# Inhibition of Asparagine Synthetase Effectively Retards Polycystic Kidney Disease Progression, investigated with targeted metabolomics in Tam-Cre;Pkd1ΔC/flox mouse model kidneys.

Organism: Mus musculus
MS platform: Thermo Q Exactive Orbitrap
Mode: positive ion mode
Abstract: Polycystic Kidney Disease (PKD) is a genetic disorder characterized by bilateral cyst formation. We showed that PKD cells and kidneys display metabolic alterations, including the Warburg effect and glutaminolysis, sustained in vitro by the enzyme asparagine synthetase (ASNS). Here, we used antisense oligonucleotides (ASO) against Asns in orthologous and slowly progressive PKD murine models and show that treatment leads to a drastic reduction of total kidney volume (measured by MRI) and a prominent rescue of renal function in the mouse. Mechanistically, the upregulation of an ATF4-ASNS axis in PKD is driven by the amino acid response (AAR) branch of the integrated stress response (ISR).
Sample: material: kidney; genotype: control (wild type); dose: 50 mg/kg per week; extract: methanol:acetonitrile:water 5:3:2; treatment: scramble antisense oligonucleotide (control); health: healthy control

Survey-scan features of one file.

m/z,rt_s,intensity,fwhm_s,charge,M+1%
788.522,225,7.9e4,1,-,-
874.555,225,7.2e4,1,-,-
473.154,225,7.1e4,1,-,-
74.096,226,1.6e6,2,-,-
782.568,226,1.6e6,2,1,48
780.552,226,1.6e6,2,1,53
756.552,226,1.5e6,2,1,41
808.584,226,1.3e6,2,1,52
566.322,226,1.1e6,2,1,34
832.583,226,1.1e6,2,1,44
830.570,226,1.1e6,3,1,54
834.602,226,1.1e6,3,1,46
818.606,226,1.0e6,3,1,59
806.568,226,7.3e5,2,1,61
768.591,226,6.9e5,3,1,48
724.528,226,6.1e5,5,-,-
88.112,226,4.4e5,2,-,-
69.045,226,4.3e5,4,-,-
804.554,226,4.2e5,4,1,54
362.926,226,4.1e5,1,-,-
840.588,226,3.6e5,2,1,55
337.178,226,3.4e5,2,-,-
88.066,226,3.3e5,3,-,-
852.552,226,3.3e5,2,1,48
430.914,226,3.2e5,1,-,-
856.584,226,3.2e5,2,1,52
744.591,226,2.7e5,4,-,-
762.507,226,2.7e5,3,1,34
790.573,226,2.6e5,1,1,40
766.574,226,2.6e5,4,1,56
242.925,226,2.5e5,1,-,-
277.910,226,2.5e5,1,-,-
84.286,226,2.4e5,4,-,-
194.118,226,2.3e5,1,-,-
848.537,226,2.1e5,1,-,-
772.526,226,2.0e5,2,1,45
81.619,226,2.0e5,2,-,-
766.540,226,1.9e5,2,-,-
84.510,226,1.9e5,1,-,-
824.538,226,1.9e5,1,1,50
850.555,226,1.9e5,1,1,52
794.567,226,1.7e5,1,-,-
498.901,226,1.7e5,1,-,-
795.574,226,1.7e5,1,2,90
754.536,226,1.7e5,1,1,51
115.123,226,1.6e5,2,-,-
783.069,226,1.6e5,2,1,57
858.599,226,1.5e5,2,-,-
747.535,226,1.5e5,2,2,82
798.568,226,1.5e5,1,2,93
808.077,226,1.5e5,1,1,65
807.069,226,1.5e5,1,-,-
323.163,226,1.5e5,1,-,-
88.178,226,1.4e5,1,-,-
90.067,226,1.4e5,1,-,-
634.309,226,1.4e5,1,-,-
769.560,226,1.3e5,1,2,86
876.571,226,1.3e5,1,-,-
405.166,226,1.3e5,1,-,-
740.523,226,1.2e5,1,-,-
797.562,226,1.1e5,1,2,74
823.578,226,1.1e5,1,2,112
704.579,226,1.1e5,1,-,-
725.557,226,1.1e5,1,-,-
87.401,226,1.1e5,1,-,-
900.571,226,1.1e5,1,-,-
820.583,226,1.0e5,1,1,74
883.564,226,1.0e5,1,-,-
768.552,226,9.9e4,2,-,-
742.538,226,8.9e4,1,-,-
785.562,226,8.6e4,2,2,98
84.398,226,8.4e4,1,-,-
718.575,226,7.3e4,1,-,-
84.622,226,7.3e4,1,-,-
788.557,226,6.9e4,2,-,-
772.077,226,6.7e4,1,-,-
784.586,226,1.6e6,4,1,45
224.988,226,8.5e5,1,-,-
165.113,226,7.0e5,4,-,-
590.322,226,6.7e5,1,1,34
330.204,226,3.9e5,1,-,-
732.554,226,3.9e5,5,1,50
121.966,226,3.8e5,1,-,-
130.159,226,3.7e5,1,-,-
194.154,226,3.6e5,2,-,-
222.954,226,3.5e5,1,-,-
289.177,226,3.5e5,1,-,-
480.308,226,2.9e5,7,-,-
206.140,226,2.5e5,1,-,-
764.523,226,2.2e5,5,1,60
123.964,226,2.2e5,1,-,-
796.526,226,2.1e5,1,1,52
248.164,226,2.1e5,1,-,-
158.096,226,1.9e5,32,-,-
178.123,226,1.8e5,1,-,-
103.956,226,1.7e5,1,-,-
798.541,226,1.7e5,1,-,-
150.128,226,1.6e5,2,-,-
188.024,226,1.6e5,1,-,-
831.550,226,1.6e5,1,-,-
158.154,226,1.4e5,2,-,-
837.620,226,1.4e5,2,-,-
104.107,226,1.1e5,2,-,-
122.097,226,1.1e5,2,-,-
136.062,226,8.3e4,2,-,-
200.972,226,1.5e6,1,-,-
230.140,226,1.3e6,1,-,-
118.086,226,1.1e6,1,-,-
182.962,226,6.8e5,1,-,-
221.994,226,5.0e5,1,-,-
353.220,226,4.2e5,1,-,-
241.204,227,1.3e6,1,-,-
300.633,227,1.1e6,1,-,-
315.929,227,4.4e5,2,-,-
417.172,227,3.6e5,3,-,-
189.489,227,2.7e5,2,-,-
226.217,227,2.0e5,1,-,-
230.248,227,1.8e5,1,-,-
142.991,227,1.8e6,2,1,19
133.530,227,1.5e6,2,-,-
185.983,227,1.2e6,2,-,-
100.011,227,1.1e6,2,-,-
112.517,227,1.0e6,3,-,-
143.981,227,1.0e6,2,-,-
113.518,227,9.8e5,2,-,-
313.631,227,9.2e5,1,-,-
299.633,227,8.7e5,1,-,-
113.528,227,7.5e5,3,-,-
332.916,227,7.5e5,2,-,-
91.006,227,7.4e5,1,-,-
334.912,227,6.6e5,1,-,-
354.932,227,6.6e5,3,1,21
291.885,227,6.5e5,1,-,-
572.335,227,5.4e5,2,-,-
101.010,227,4.6e5,2,-,-
431.187,227,4.2e5,2,-,-
370.246,227,3.7e5,2,-,-
93.503,227,3.1e5,1,-,-
142.984,227,2.8e5,2,-,-
102.553,227,2.3e5,3,-,-
134.032,227,2.0e5,2,-,-
433.183,227,1.9e5,2,-,-
506.361,227,1.9e5,3,-,-
331.915,227,1.7e5,1,-,-
101.509,227,1.8e6,2,-,-
167.986,227,1.7e6,2,-,-
161.970,227,1.7e6,1,-,-
68.993,227,1.5e6,1,-,-
145.954,227,1.3e6,2,-,-
120.026,227,1.3e6,2,-,-
117.960,227,1.3e6,3,-,-
151.035,227,1.1e6,2,-,-
228.008,227,1.1e6,2,-,-
185.997,227,9.7e5,2,-,-
181.014,227,9.2e5,2,-,-
78.999,227,9.2e5,2,-,-
92.504,227,9.1e5,3,-,-
91.009,227,9.0e5,2,-,-
187.984,227,8.9e5,2,-,-
101.012,227,8.8e5,1,-,-
73.532,227,8.7e5,2,-,-
69.994,227,8.6e5,2,-,-
105.520,227,7.9e5,2,-,-
95.044,227,7.8e5,2,-,-
332.911,227,7.8e5,2,-,-
307.900,227,7.0e5,1,-,-
211.011,227,6.8e5,2,-,-
184.485,227,6.7e5,2,-,-
106.520,227,6.7e5,1,-,-
163.965,227,6.6e5,2,-,-
190.978,227,6.5e5,1,-,-
133.032,227,5.9e5,2,-,-
131.035,227,5.8e5,2,-,-
129.536,227,5.6e5,3,-,-
118.028,227,5.6e5,2,-,-
291.890,227,5.1e5,1,-,-
183.010,227,5.0e5,2,-,-
102.509,227,5.0e5,2,-,-
114.558,227,4.9e5,2,-,-
293.885,227,4.8e5,1,-,-
134.530,227,4.7e5,2,-,-
497.724,227,4.7e5,2,-,-
182.022,227,4.2e5,2,-,-
157.988,227,4.0e5,3,-,-
286.892,227,3.8e5,2,-,-
271.894,227,3.7e5,2,-,-
145.980,227,3.7e5,2,-,-
489.228,227,3.6e5,3,-,-
92.006,227,3.5e5,2,-,-
480.713,227,3.5e5,2,-,-
153.959,227,3.3e5,2,-,-
83.038,227,3.2e5,4,-,-
703.575,227,3.0e5,6,-,-
160.984,227,3.0e5,5,-,-
414.735,227,3.0e5,4,-,-
176.492,227,3.0e5,2,-,-
488.226,227,3.0e5,4,-,-
326.937,227,2.8e5,3,-,-
70.991,227,2.6e5,2,-,-
210.013,227,2.1e5,2,-,-
